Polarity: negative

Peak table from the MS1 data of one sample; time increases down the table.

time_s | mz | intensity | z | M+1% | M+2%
951 | 1022.670 | 2.0e1 | - | - | -
951 | 1033.554 | 1.7e1 | - | - | -
951 | 812.405 | 1.6e1 | - | - | -
951 | 1021.600 | 2.5e1 | - | - | -
951 | 527.448 | 2.4e1 | - | - | -
951 | 321.212 | 2.2e1 | - | - | -
951 | 264.161 | 1.9e1 | - | - | -
952 | 831.622 | 8.4e1 | - | - | -
952 | 481.329 | 6.7e1 | 1 | 41 | -
952 | 765.610 | 4.6e1 | - | - | -
952 | 931.686 | 3.9e1 | - | - | -
952 | 1041.568 | 2.8e1 | - | - | -
952 | 845.384 | 1.7e1 | - | - | -
952 | 795.440 | 1.4e1 | - | - | -
952 | 884.679 | 1.3e1 | - | - | -
952 | 924.646 | 6.6e1 | - | - | -
952 | 899.649 | 3.5e1 | - | - | -
952 | 1024.518 | 2.7e1 | - | - | -
952 | 860.617 | 2.6e1 | - | - | -
952 | 1007.721 | 2.3e1 | - | - | -
952 | 925.227 | 2.3e1 | 1 | 83 | -
952 | 709.567 | 2.2e1 | - | - | -
952 | 1013.543 | 1.8e1 | - | - | -
952 | 123.904 | 1.7e1 | - | - | -
953 | 406.268 | 5.7e1 | - | - | -
953 | 101.932 | 3.8e1 | - | - | -
953 | 466.336 | 3.6e1 | - | - | -
953 | 569.431 | 2.4e1 | - | - | -
953 | 848.593 | 1.9e1 | - | - | -
953 | 926.645 | 1.9e1 | - | - | -
953 | 904.395 | 1.2e1 | - | - | -
953 | 669.518 | 7.7e1 | - | - | -
953 | 919.657 | 2.3e1 | - | - | -
953 | 144.924 | 2.2e1 | - | - | -
953 | 1091.523 | 2.0e1 | - | - | -
953 | 953.657 | 1.6e1 | - | - | -
953 | 457.313 | 1.5e1 | - | - | -
954 | 325.183 | 3.6e1 | - | - | -
954 | 809.416 | 2.9e1 | - | - | -
954 | 886.672 | 7.3e1 | - | - | -
954 | 117.925 | 5.9e1 | - | - | -
954 | 495.330 | 5.2e1 | - | - | -
954 | 153.868 | 2.7e1 | - | - | -
955 | 810.404 | 4.5e1 | - | - | -
955 | 293.179 | 4.2e1 | - | - | -
955 | 765.603 | 3.7e1 | - | - | -
955 | 900.677 | 3.7e1 | - | - | -
955 | 407.259 | 2.8e1 | - | - | -
955 | 831.631 | 7.3e1 | - | - | -
955 | 787.584 | 2.3e1 | - | - | -
955 | 264.166 | 2.3e1 | - | - | -
955 | 872.641 | 1.4e1 | - | - | -
956 | 395.255 | 2.9e1 | - | - | -
956 | 135.897 | 2.7e1 | - | - | -
956 | 957.599 | 6.2e1 | - | - | -
956 | 1001.561 | 4.8e1 | - | - | -
956 | 172.833 | 4.3e1 | - | - | -
956 | 1065.517 | 3.8e1 | - | - | -
956 | 956.594 | 3.4e1 | - | - | -
956 | 772.417 | 2.4e1 | - | - | -
957 | 1055.541 | 2.1e1 | - | - | -
957 | 669.511 | 7.5e1 | - | - | -
957 | 136.892 | 6.3e1 | - | - | -
957 | 437.332 | 5.1e1 | - | - | -
957 | 925.645 | 3.8e1 | - | - | -
957 | 223.837 | 1.8e1 | - | - | -
957 | 1859.270 | 1.7e1 | - | - | -
957 | 941.603 | 1.5e1 | - | - | -
958 | 164.837 | 4.3e1 | - | - | -
958 | 452.343 | 2.0e1 | - | - | -
958 | 831.617 | 7.6e1 | - | - | -
958 | 1041.583 | 3.8e1 | - | - | -
958 | 871.656 | 3.0e1 | - | - | -
959 | 929.669 | 6.8e1 | - | - | -
959 | 1031.535 | 5.4e1 | - | - | -
959 | 955.577 | 4.8e1 | - | - | -
959 | 321.225 | 2.3e1 | - | - | -
959 | 496.107 | 2.2e1 | - | - | -
959 | 437.337 | 4.2e1 | - | - | -
959 | 711.540 | 4.1e1 | - | - | -
959 | 170.834 | 3.7e1 | - | - | -
959 | 671.493 | 2.3e1 | - | - | -
959 | 493.105 | 1.7e1 | - | - | -
959 | 628.432 | 1.5e1 | - | - | -
960 | 485.274 | 4.6e1 | - | - | -
960 | 200.859 | 4.5e1 | - | - | -
960 | 657.514 | 4.4e1 | - | - | -
960 | 960.602 | 3.1e1 | 1 | 71 | -
960 | 629.445 | 2.2e1 | - | - | -
960 | 848.631 | 1.5e1 | - | - | -
960 | 888.654 | 7.1e1 | - | - | -
960 | 406.273 | 5.6e1 | - | - | -
960 | 765.616 | 3.6e1 | - | - | -
960 | 899.651 | 3.0e1 | - | - | -
960 | 846.368 | 2.7e1 | - | - | -
960 | 1043.579 | 2.5e1 | - | - | -
960 | 787.573 | 2.3e1 | - | - | -
960 | 783.387 | 1.9e1 | - | - | -
960 | 1005.547 | 1.8e1 | - | - | -
960 | 495.107 | 1.4e1 | - | - | -
961 | 888.665 | 6.6e1 | - | - | -
961 | 993.574 | 6.1e1 | - | - | -
961 | 958.584 | 4.9e1 | - | - | -
961 | 293.174 | 4.2e1 | - | - | -
961 | 1002.592 | 3.9e1 | - | - | -
961 | 918.691 | 3.8e1 | - | - | -
961 | 123.901 | 3.1e1 | - | - | -
961 | 766.608 | 2.8e1 | - | - | -
961 | 815.598 | 2.4e1 | - | - | -
961 | 691.559 | 2.0e1 | - | - | -
961 | 922.456 | 1.3e1 | - | - | -
961 | 697.505 | 6.8e1 | - | - | -
961 | 201.801 | 3.1e1 | - | - | -
961 | 1058.546 | 3.0e1 | - | - | -
961 | 466.344 | 2.8e1 | - | - | -
961 | 962.571 | 2.6e1 | - | - | -
961 | 667.516 | 2.3e1 | - | - | -
961 | 608.217 | 1.7e1 | - | - | -
962 | 1062.516 | 6.6e1 | - | - | -
962 | 485.285 | 5.5e1 | - | - | -
962 | 753.578 | 2.2e1 | - | - | -
962 | 890.660 | 2.0e1 | - | - | -
962 | 860.646 | 1.9e1 | - | - | -
962 | 924.654 | 7.1e1 | - | - | -
962 | 992.571 | 6.3e1 | - | - | -
962 | 994.572 | 3.3e1 | - | - | -
962 | 496.099 | 2.9e1 | - | - | -
962 | 1037.545 | 2.1e1 | - | - | -
962 | 561.502 | 1.6e1 | - | - | -
963 | 1030.548 | 8.8e1 | - | - | -
963 | 1024.554 | 3.5e1 | - | - | -
963 | 1042.571 | 3.0e1 | - | - | -
963 | 410.276 | 2.7e1 | - | - | -
963 | 339.197 | 2.1e1 | - | - | -
963 | 1060.532 | 2.0e1 | - | - | -
963 | 777.418 | 1.3e1 | - | - | -
963 | 1002.570 | 3.8e1 | - | - | -
963 | 773.419 | 2.8e1 | - | - | -
963 | 871.635 | 2.8e1 | - | - | -
963 | 932.673 | 2.8e1 | - | - | -
963 | 114.932 | 2.1e1 | - | - | -
964 | 451.340 | 8.0e1 | - | - | -
964 | 406.267 | 4.9e1 | - | - | -
964 | 998.537 | 4.5e1 | - | - | -
964 | 925.648 | 4.4e1 | - | - | -
964 | 1066.515 | 4.3e1 | - | - | -
964 | 844.372 | 3.4e1 | - | - | -
964 | 201.806 | 3.1e1 | - | - | -
964 | 125.902 | 2.9e1 | - | - | -
964 | 199.856 | 2.9e1 | - | - | -
964 | 113.928 | 2.7e1 | - | - | -
964 | 966.617 | 1.9e1 | - | - | -
964 | 960.618 | 3.4e1 | - | - | -
964 | 144.922 | 3.3e1 | - | - | -
964 | 395.270 | 2.6e1 | - | - | -
964 | 1858.273 | 2.3e1 | - | - | -
965 | 806.365 | 1.7e1 | - | - | -
965 | 975.601 | 1.5e1 | - | - | -
966 | 699.505 | 6.2e1 | - | - | -
966 | 424.379 | 5.0e1 | - | - | -
966 | 918.676 | 3.9e1 | - | - | -
966 | 775.407 | 3.3e1 | - | - | -
966 | 765.604 | 3.2e1 | - | - | -
966 | 155.867 | 2.5e1 | - | - | -
966 | 825.599 | 1.9e1 | - | - | -
966 | 141.868 | 1.8e1 | - | - | -
966 | 957.589 | 5.9e1 | - | - | -
966 | 492.102 | 4.8e1 | - | - | -
966 | 1003.578 | 2.6e1 | - | - | -
966 | 577.445 | 2.2e1 | - | - | -
966 | 926.659 | 2.1e1 | - | - | -
966 | 486.277 | 2.0e1 | - | - | -
966 | 127.873 | 1.7e1 | - | - | -
967 | 999.575 | 5.1e1 | - | - | -
967 | 939.639 | 3.7e1 | - | - | -
967 | 871.655 | 3.4e1 | - | - | -
967 | 153.868 | 2.9e1 | - | - | -
967 | 125.871 | 1.8e1 | - | - | -
967 | 1031.527 | 4.2e1 | 1 | 58 | -
967 | 995.580 | 3.5e1 | - | - | -
967 | 767.635 | 2.5e1 | - | - | -
967 | 719.564 | 2.5e1 | - | - | -
967 | 1857.282 | 2.1e1 | - | - | -
967 | 941.597 | 1.3e1 | - | - | -
968 | 1062.506 | 7.0e1 | - | - | -
968 | 955.586 | 4.3e1 | - | - | -
968 | 325.186 | 3.7e1 | - | - | -
968 | 740.352 | 1.9e1 | - | - | -
968 | 1063.527 | 6.0e1 | - | - | -
968 | 812.373 | 3.1e1 | - | - | -
968 | 1025.565 | 3.0e1 | - | - | -
968 | 773.389 | 2.5e1 | - | - | -
968 | 407.268 | 2.4e1 | - | - | -
968 | 1804.322 | 2.2e1 | - | - | -
968 | 1859.282 | 1.8e1 | - | - | -
968 | 927.559 | 1.3e1 | - | - | -
969 | 686.501 | 5.4e1 | - | - | -
969 | 959.618 | 4.1e1 | - | - | -
969 | 543.438 | 2.6e1 | - | - | -
969 | 913.657 | 2.6e1 | - | - | -
